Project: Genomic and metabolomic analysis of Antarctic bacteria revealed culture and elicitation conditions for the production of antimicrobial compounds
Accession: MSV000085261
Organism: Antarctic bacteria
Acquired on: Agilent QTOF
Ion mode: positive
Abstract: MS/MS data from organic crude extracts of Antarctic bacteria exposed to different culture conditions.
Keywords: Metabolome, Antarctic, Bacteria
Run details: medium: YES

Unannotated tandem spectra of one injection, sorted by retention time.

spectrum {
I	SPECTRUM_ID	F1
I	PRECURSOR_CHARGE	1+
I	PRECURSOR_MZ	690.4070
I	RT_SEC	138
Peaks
1) "56.046","81"
2) "72.083","49"
3) "106.084","44"
4) "127.054","42"
5) "128.034","45"
6) "178.115","30"
7) "195.144","29"
8) "208.095","33"
9) "211.065","51"
10) "223.034","51"
11) "227.097","34"
12) "227.117","29"
13) "241.042","44"
14) "254.092","35"
15) "282.111","37"
16) "292.090","29"
17) "292.127","37"
18) "296.135","36"
19) "297.112","29"
20) "304.184","31"
21) "314.126","38"
22) "326.165","32"
23) "340.139","41"
24) "343.220","36"
25) "359.220","30"
26) "373.199","54"
27) "391.213","37"
28) "392.218","44"
29) "401.248","32"
30) "405.237","51"
31) "417.242","37"
32) "430.223","45"
33) "430.268","36"
34) "448.231","44"
35) "478.248","37"
36) "492.266","100"
}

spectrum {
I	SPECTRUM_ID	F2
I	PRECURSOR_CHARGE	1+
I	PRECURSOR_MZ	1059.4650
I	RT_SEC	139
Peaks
1) "195.063","41"
2) "267.117","10"
3) "281.100","100"
4) "282.103","11"
5) "299.109","7"
6) "353.155","11"
7) "367.136","46"
8) "368.139","9"
9) "385.147","9"
10) "439.192","13"
11) "440.196","6"
12) "453.172","29"
13) "454.176","7"
14) "525.233","9"
15) "539.207","10"
16) "611.263","5"
17) "625.243","4"
18) "643.256","4"
19) "697.297","5"
}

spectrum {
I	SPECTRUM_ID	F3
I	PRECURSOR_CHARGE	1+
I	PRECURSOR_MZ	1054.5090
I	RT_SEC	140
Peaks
1) "69.034","100"
2) "70.037","5"
3) "87.043","6"
4) "141.091","13"
5) "155.070","13"
}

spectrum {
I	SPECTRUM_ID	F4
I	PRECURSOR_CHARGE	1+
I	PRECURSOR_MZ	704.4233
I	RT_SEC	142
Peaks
1) "69.033","80"
2) "110.024","19"
3) "124.034","18"
4) "128.031","85"
5) "154.082","16"
6) "193.052","16"
7) "197.047","13"
8) "211.065","65"
9) "215.063","16"
10) "223.064","15"
11) "227.097","80"
12) "241.040","18"
13) "241.075","14"
14) "254.155","14"
15) "310.132","22"
16) "340.110","14"
17) "340.141","22"
18) "358.209","14"
19) "359.227","43"
20) "375.221","18"
21) "387.222","39"
22) "388.221","18"
23) "391.214","28"
24) "405.234","100"
25) "406.241","25"
26) "409.187","13"
27) "416.242","15"
28) "418.224","22"
29) "430.267","14"
30) "444.245","22"
31) "446.254","29"
32) "462.249","30"
33) "474.255","31"
34) "492.268","58"
35) "493.268","23"
36) "494.284","17"
}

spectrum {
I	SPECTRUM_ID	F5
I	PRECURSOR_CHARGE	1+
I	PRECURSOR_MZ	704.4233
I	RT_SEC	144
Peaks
1) "69.033","100"
2) "70.040","18"
3) "87.040","38"
4) "121.037","14"
5) "128.038","48"
6) "137.054","16"
7) "151.052","18"
8) "166.084","33"
9) "181.057","14"
10) "211.073","36"
11) "223.059","15"
12) "224.041","13"
13) "225.051","22"
14) "226.111","24"
15) "227.099","54"
16) "241.041","15"
17) "250.078","15"
18) "301.196","31"
19) "311.136","23"
20) "313.221","16"
21) "339.128","23"
22) "359.238","13"
23) "385.238","33"
24) "387.236","26"
25) "405.231","63"
26) "406.237","26"
27) "428.242","35"
28) "431.278","13"
29) "446.270","41"
30) "461.297","13"
31) "462.256","23"
32) "474.256","20"
33) "477.246","18"
34) "492.263","75"
35) "493.272","27"
36) "586.382","13"
}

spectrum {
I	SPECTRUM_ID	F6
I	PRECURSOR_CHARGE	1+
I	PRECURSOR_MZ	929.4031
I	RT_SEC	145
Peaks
1) "69.034","4"
2) "195.062","69"
3) "213.074","8"
4) "223.093","21"
5) "281.100","100"
6) "282.105","6"
7) "299.107","23"
8) "309.128","15"
9) "367.139","32"
10) "368.140","6"
11) "385.147","5"
12) "395.167","14"
13) "453.171","20"
14) "481.203","5"
15) "567.237","6"
}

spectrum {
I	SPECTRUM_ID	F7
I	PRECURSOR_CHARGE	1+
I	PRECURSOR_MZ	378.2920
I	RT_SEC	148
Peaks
1) "53.036","7"
2) "55.065","18"
3) "56.065","6"
4) "65.049","12"
5) "71.082","5"
6) "92.067","9"
7) "93.074","42"
8) "94.078","8"
9) "107.080","33"
10) "117.063","6"
11) "119.082","8"
12) "120.083","5"
13) "143.097","5"
14) "144.099","8"
15) "156.107","6"
16) "166.094","10"
17) "167.102","100"
18) "168.110","49"
19) "169.110","15"
20) "170.119","5"
21) "183.123","30"
22) "184.132","89"
23) "185.134","11"
24) "195.124","15"
25) "210.138","10"
}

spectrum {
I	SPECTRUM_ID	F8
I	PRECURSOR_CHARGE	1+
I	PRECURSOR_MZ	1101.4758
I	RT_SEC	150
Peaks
1) "195.095","41"
2) "196.103","7"
3) "213.111","8"
4) "223.131","21"
5) "281.148","100"
6) "282.152","14"
7) "299.164","18"
8) "300.165","5"
9) "309.182","35"
10) "310.200","5"
11) "367.200","81"
12) "368.204","26"
13) "385.211","13"
14) "395.235","22"
15) "396.243","4"
16) "453.250","35"
17) "454.256","13"
18) "471.261","17"
19) "481.288","17"
20) "482.282","4"
21) "539.300","26"
22) "540.311","9"
23) "557.308","9"
24) "567.340","11"
25) "568.338","10"
26) "625.346","13"
27) "626.359","7"
28) "643.364","11"
29) "643.399","5"
30) "653.392","8"
31) "654.393","7"
32) "711.406","4"
33) "729.404","4"
34) "739.451","12"
35) "825.489","4"
36) "911.547","5"
}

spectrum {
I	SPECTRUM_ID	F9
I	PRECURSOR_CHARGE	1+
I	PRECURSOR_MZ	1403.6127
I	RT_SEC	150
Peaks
1) "195.099","35"
2) "281.149","100"
3) "367.197","97"
4) "439.269","21"
5) "453.248","86"
6) "471.262","15"
7) "525.320","19"
8) "526.319","16"
9) "539.306","43"
10) "557.308","20"
11) "611.371","37"
12) "612.365","19"
13) "625.355","39"
14) "626.347","21"
15) "643.365","22"
16) "697.427","18"
17) "698.428","15"
18) "711.402","19"
19) "712.398","17"
20) "729.421","31"
21) "730.436","16"
22) "783.474","48"
23) "784.476","18"
24) "798.440","15"
25) "815.471","19"
26) "869.524","26"
27) "870.526","29"
28) "901.533","26"
29) "955.573","24"
30) "955.608","18"
31) "956.578","20"
32) "987.583","21"
33) "988.586","16"
34) "1041.619","18"
35) "1127.673","18"
36) "1299.781","17"
}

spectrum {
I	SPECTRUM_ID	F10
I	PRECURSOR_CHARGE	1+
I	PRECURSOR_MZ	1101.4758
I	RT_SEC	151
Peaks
1) "195.093","46"
2) "223.132","14"
3) "281.145","100"
4) "282.151","11"
5) "299.158","17"
6) "309.182","23"
7) "367.198","46"
8) "368.201","14"
9) "385.208","10"
10) "386.216","5"
11) "395.230","14"
12) "453.247","45"
13) "454.251","12"
14) "471.256","8"
15) "472.269","5"
16) "481.284","19"
17) "482.285","7"
18) "539.302","16"
19) "540.301","6"
20) "557.306","7"
21) "567.334","14"
22) "625.357","5"
23) "643.355","6"
24) "653.384","8"
25) "654.386","5"
26) "729.409","4"
27) "902.504","4"
}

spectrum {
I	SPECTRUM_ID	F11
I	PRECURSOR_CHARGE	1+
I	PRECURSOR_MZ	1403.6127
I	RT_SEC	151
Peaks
1) "195.098","22"
2) "281.148","100"
3) "299.162","34"
4) "353.222","17"
5) "367.198","77"
6) "439.274","43"
7) "453.253","60"
8) "454.262","19"
9) "525.326","32"
10) "539.302","45"
11) "540.311","15"
12) "557.319","19"
13) "611.372","43"
14) "625.350","21"
15) "625.381","16"
16) "643.367","44"
17) "644.366","17"
18) "697.431","38"
19) "698.444","17"
20) "711.415","18"
21) "712.413","18"
22) "729.418","31"
23) "783.467","22"
24) "783.492","21"
25) "784.473","27"
26) "815.475","39"
27) "869.535","24"
28) "870.531","16"
29) "883.510","16"
30) "955.584","28"
31) "956.577","19"
32) "987.564","19"
33) "1041.625","26"
34) "1042.631","21"
35) "1127.690","16"
36) "1159.681","15"
}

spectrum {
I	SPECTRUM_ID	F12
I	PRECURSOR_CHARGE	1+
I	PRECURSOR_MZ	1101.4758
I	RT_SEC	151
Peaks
1) "195.100","37"
2) "213.112","10"
3) "223.132","8"
4) "281.148","100"
5) "282.154","7"
6) "299.159","18"
7) "300.161","5"
8) "309.187","17"
9) "367.203","59"
10) "368.204","18"
11) "369.206","4"
12) "385.217","8"
13) "386.214","5"
14) "395.238","21"
15) "396.236","9"
16) "397.237","5"
17) "453.249","32"
18) "454.259","7"
19) "471.265","13"
20) "472.260","7"
21) "481.286","21"
22) "539.301","26"
23) "540.302","11"
24) "557.313","7"
25) "557.333","6"
26) "567.333","12"
27) "625.355","13"
28) "643.374","10"
29) "653.394","9"
30) "654.393","7"
31) "655.397","5"
32) "729.418","6"
33) "739.446","7"
34) "740.444","5"
35) "797.441","5"
36) "998.591","5"
}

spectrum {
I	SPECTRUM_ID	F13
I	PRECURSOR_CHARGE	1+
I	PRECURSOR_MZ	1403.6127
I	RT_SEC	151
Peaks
1) "195.102","23"
2) "267.171","18"
3) "281.153","77"
4) "282.157","12"
5) "353.218","33"
6) "353.233","24"
7) "367.207","100"
8) "385.218","18"
9) "439.277","15"
10) "453.259","69"
11) "454.259","18"
12) "471.279","13"
13) "525.336","27"
14) "526.336","13"
15) "539.314","33"
16) "557.332","23"
17) "611.378","30"
18) "625.362","43"
19) "626.366","16"
20) "643.373","32"
21) "697.442","17"
22) "698.431","12"
23) "711.419","11"
24) "729.432","25"
25) "783.479","21"
26) "815.486","18"
27) "869.544","27"
28) "870.557","17"
29) "901.537","19"
30) "955.581","39"
31) "956.582","17"
32) "987.583","11"
33) "988.583","29"
34) "1041.637","17"
35) "1042.635","14"
36) "1300.792","11"
}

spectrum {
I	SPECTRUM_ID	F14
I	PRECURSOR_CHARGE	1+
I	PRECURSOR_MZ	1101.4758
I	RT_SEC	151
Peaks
1) "69.046","8"
2) "195.101","42"
3) "213.118","12"
4) "223.136","15"
5) "269.173","5"
6) "281.153","100"
7) "282.152","13"
8) "299.167","32"
9) "300.170","5"
10) "309.190","28"
11) "310.191","9"
12) "367.206","58"
13) "368.216","15"
14) "385.223","26"
15) "395.243","32"
16) "396.242","7"
17) "453.256","47"
18) "454.263","11"
19) "481.293","25"
20) "482.304","9"
21) "539.305","32"
22) "540.312","7"
23) "557.323","10"
24) "558.335","6"
25) "567.345","14"
26) "568.344","5"
27) "569.357","8"
28) "625.374","9"
29) "643.385","10"
30) "653.409","11"
31) "653.512","6"
32) "654.400","11"
33) "654.428","5"
34) "729.427","8"
35) "739.451","5"
36) "825.497","7"
}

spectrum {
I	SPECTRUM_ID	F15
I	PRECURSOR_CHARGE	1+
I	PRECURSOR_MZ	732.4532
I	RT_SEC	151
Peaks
1) "101.076","22"
2) "110.079","25"
3) "128.059","55"
4) "174.158","22"
5) "185.087","20"
6) "197.094","21"
7) "211.114","29"
8) "215.102","44"
9) "223.083","23"
10) "241.086","36"
11) "241.123","32"
12) "241.163","63"
13) "280.133","24"
14) "294.196","19"
15) "310.185","27"
16) "324.207","42"
17) "324.230","21"
18) "332.281","66"
19) "356.187","34"
20) "371.322","29"
21) "387.345","21"
22) "401.318","37"
23) "408.280","23"
24) "415.336","24"
25) "419.324","100"
26) "420.331","39"
27) "430.361","20"
28) "443.347","25"
29) "444.317","23"
30) "444.359","20"
31) "461.365","28"
32) "462.389","22"
33) "488.366","39"
34) "506.379","87"
35) "507.376","62"
36) "521.388","28"
}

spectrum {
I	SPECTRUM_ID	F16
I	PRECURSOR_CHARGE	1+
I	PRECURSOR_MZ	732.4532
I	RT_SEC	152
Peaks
1) "86.092","32"
2) "91.053","60"
3) "128.030","41"
4) "135.050","28"
5) "164.084","28"
6) "182.100","27"
7) "210.093","25"
8) "211.033","27"
9) "211.071","43"
10) "212.071","24"
11) "216.071","26"
12) "219.098","24"
13) "240.126","52"
14) "241.038","85"
15) "241.112","52"
16) "302.212","27"
17) "307.137","23"
18) "309.145","32"
19) "310.138","30"
20) "315.194","44"
21) "322.175","26"
22) "371.244","30"
23) "373.242","25"
24) "400.261","26"
25) "401.233","31"
26) "403.245","23"
27) "419.246","100"
28) "433.274","43"
29) "460.269","24"
30) "460.300","24"
31) "474.285","33"
32) "476.274","26"
33) "477.278","44"
34) "488.278","28"
35) "506.297","52"
36) "507.289","25"
}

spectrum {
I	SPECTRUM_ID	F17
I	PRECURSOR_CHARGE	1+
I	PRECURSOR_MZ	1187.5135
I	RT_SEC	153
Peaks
1) "195.063","29"
2) "196.060","7"
3) "213.072","12"
4) "223.091","17"
5) "281.098","100"
6) "282.102","19"
7) "299.110","14"
8) "309.130","26"
9) "367.138","89"
10) "368.136","7"
11) "385.142","16"
12) "386.144","12"
13) "395.164","29"
14) "453.171","72"
15) "454.170","21"
16) "455.166","7"
17) "471.183","28"
18) "472.183","12"
19) "481.203","26"
20) "539.204","35"
21) "540.212","11"
22) "557.224","18"
23) "558.225","11"
24) "567.239","23"
25) "625.252","14"
26) "626.245","13"
27) "643.248","15"
28) "644.259","7"
29) "653.276","19"
30) "654.274","18"
31) "711.284","15"
32) "739.305","20"
33) "815.321","9"
34) "825.341","12"
35) "901.357","9"
36) "1187.518","9"
}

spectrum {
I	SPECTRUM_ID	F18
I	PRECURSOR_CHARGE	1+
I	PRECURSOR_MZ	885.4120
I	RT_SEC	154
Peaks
1) "57.067","4"
2) "69.030","5"
3) "95.087","5"
4) "195.062","80"
5) "196.065","12"
6) "197.073","4"
7) "213.072","26"
8) "214.081","5"
9) "265.141","24"
10) "281.098","100"
11) "282.107","16"
12) "299.105","15"
13) "351.173","28"
14) "352.180","11"
15) "367.136","33"
16) "368.148","4"
17) "385.136","8"
18) "385.168","7"
19) "386.152","6"
20) "437.217","19"
21) "453.184","4"
22) "454.170","7"
23) "471.173","5"
24) "523.240","7"
25) "621.159","4"
26) "622.234","4"
}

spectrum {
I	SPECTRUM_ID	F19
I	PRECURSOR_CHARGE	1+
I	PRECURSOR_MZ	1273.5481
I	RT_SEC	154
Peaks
1) "195.061","48"
2) "223.096","10"
3) "281.099","100"
4) "282.099","15"
5) "299.109","17"
6) "309.136","31"
7) "367.134","95"
8) "368.139","19"
9) "385.147","17"
10) "395.164","25"
11) "453.172","63"
12) "454.171","20"
13) "471.184","14"
14) "481.206","41"
15) "539.210","40"
16) "540.210","17"
17) "557.212","21"
18) "567.236","25"
19) "625.236","31"
20) "625.259","22"
21) "643.257","18"
22) "653.272","30"
23) "654.280","9"
24) "711.285","12"
25) "729.303","14"
26) "739.316","38"
27) "740.313","14"
28) "797.335","11"
29) "815.328","14"
30) "825.350","19"
31) "826.343","10"
32) "911.394","10"
33) "912.390","12"
34) "997.422","14"
35) "1083.449","10"
36) "1273.541","28"
}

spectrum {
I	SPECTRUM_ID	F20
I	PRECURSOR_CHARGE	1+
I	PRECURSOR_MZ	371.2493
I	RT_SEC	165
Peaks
1) "157.088","17"
2) "158.094","17"
3) "182.096","10"
4) "184.109","15"
5) "325.168","8"
6) "326.170","7"
7) "339.185","100"
8) "340.188","26"
9) "341.198","6"
}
